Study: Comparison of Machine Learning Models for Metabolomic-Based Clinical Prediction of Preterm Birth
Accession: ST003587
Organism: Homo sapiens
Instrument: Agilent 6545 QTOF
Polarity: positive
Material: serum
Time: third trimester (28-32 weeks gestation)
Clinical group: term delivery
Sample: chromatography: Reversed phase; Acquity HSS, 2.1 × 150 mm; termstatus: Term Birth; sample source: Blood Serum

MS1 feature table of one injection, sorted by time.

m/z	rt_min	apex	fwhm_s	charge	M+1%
256.820	0.92	3.0e3	4	-	-
196.864	0.92	1.5e3	5	-	-
258.817	0.92	1.2e3	4	-	-
173.114	0.92	1.0e3	11	-	-
374.733	0.92	9.0e2	3	-	-
432.692	0.92	8.7e2	3	-	-
316.775	0.92	7.7e2	3	-	-
312.781	0.92	7.0e2	4	-	-
254.823	0.93	2.3e3	4	-	-
198.862	0.93	1.4e3	4	-	-
494.841	0.93	8.0e2	4	-	-
80.947	0.93	3.0e3	8	-	-
82.945	0.93	7.8e2	8	-	-
219.170	0.94	3.2e3	5	-	-
340.046	0.94	1.5e3	8	-	-
182.058	0.94	1.5e3	3	-	-
247.201	0.94	1.0e3	4	-	-
378.924	0.94	1.0e3	6	-	-
257.160	0.94	7.2e2	7	-	-
100.112	0.94	3.1e3	8	-	-
261.010	0.95	1.3e3	8	-	-
214.141	0.95	9.7e2	3	-	-
453.966	0.95	6.0e2	7	-	-
398.004	0.95	5.9e2	7	-	-
113.107	0.95	4.0e3	4	-	-
318.969	0.95	1.4e3	6	-	-
143.118	0.95	1.1e3	4	-	-
174.150	0.95	9.7e2	7	-	-
277.213	0.95	9.2e2	3	-	-
320.965	0.95	8.8e2	7	-	-
287.195	0.95	5.8e2	7	-	-
276.216	0.96	2.7e3	5	-	-
396.007	0.96	9.1e2	6	-	-
208.154	0.96	8.7e2	5	-	-
180.101	0.96	8.6e2	7	-	-
176.127	0.96	7.7e2	7	-	-
174.121	0.96	6.7e2	5	-	-
154.084	0.96	1.6e3	8	-	-
196.985	0.96	1.5e3	6	-	-
158.153	0.96	1.4e3	6	-	-
172.133	0.96	1.3e3	6	-	-
158.118	0.96	1.1e3	7	-	-
270.957	0.96	6.7e2	4	-	-
116.040	0.96	6.4e2	7	-	-
60.055	0.97	2.6e3	12	-	-
123.091	0.97	8.2e2	5	-	-
317.157	0.98	2.3e3	7	1	11
302.121	0.98	1.2e3	6	-	-
169.058	0.98	9.8e2	9	-	-
215.139	0.98	7.7e2	7	-	-
242.100	0.98	6.7e2	7	-	-
120.091	0.99	5.9e2	6	-	-
227.124	0.99	2.0e3	8	-	-
241.154	0.99	1.8e3	8	1	21
142.047	1.00	8.8e2	9	-	-
173.092	1.00	4.0e3	8	1	9
147.076	1.00	2.6e3	13	-	-
178.107	1.00	1.4e3	11	-	-
205.067	1.00	1.2e3	14	-	-
213.123	1.00	1.1e3	7	-	-
198.074	1.00	8.2e2	10	-	-
231.144	1.00	5.8e2	9	-	-
182.081	1.01	2.0e3	9	-	-
262.127	1.01	1.5e3	8	-	-
152.069	1.01	1.1e3	11	-	-
170.079	1.01	7.0e2	11	-	-
214.071	1.01	3.2e3	8	-	-
160.097	1.01	2.4e3	8	-	-
240.083	1.01	1.8e3	8	-	-
282.095	1.01	1.4e3	8	-	-
208.094	1.01	8.0e2	9	-	-
200.089	1.01	7.6e2	11	-	-
133.079	1.01	7.5e2	9	-	-
186.112	1.02	1.9e3	8	-	-
120.065	1.02	1.5e3	13	-	-
148.097	1.03	4.0e3	10	-	-
291.104	1.03	1.6e3	8	-	-
172.096	1.03	1.3e3	10	-	-
128.070	1.03	1.2e3	8	-	-
204.123	1.03	8.7e2	8	-	-
224.089	1.03	8.6e2	9	-	-
228.084	1.03	6.5e2	11	-	-
199.115	1.03	3.7e3	8	-	-
169.035	1.03	2.7e3	7	-	-
117.073	1.03	1.8e3	10	-	-
188.128	1.03	1.5e3	9	-	-
217.118	1.03	1.4e3	7	-	-
263.109	1.03	9.8e2	8	-	-
174.114	1.03	5.8e2	6	-	-
186.087	1.04	3.6e3	8	-	-
260.113	1.04	2.6e3	9	1	12
220.117	1.04	1.9e3	9	-	-
202.107	1.04	1.8e3	8	1	23
289.088	1.04	1.5e3	10	-	-
156.063	1.04	1.0e3	9	-	-
294.153	1.04	1.0e3	11	-	-
219.104	1.04	7.8e2	10	-	-
291.067	1.04	7.8e2	8	-	-
206.102	1.04	6.7e2	9	-	-
282.118	1.04	5.8e2	8	-	-
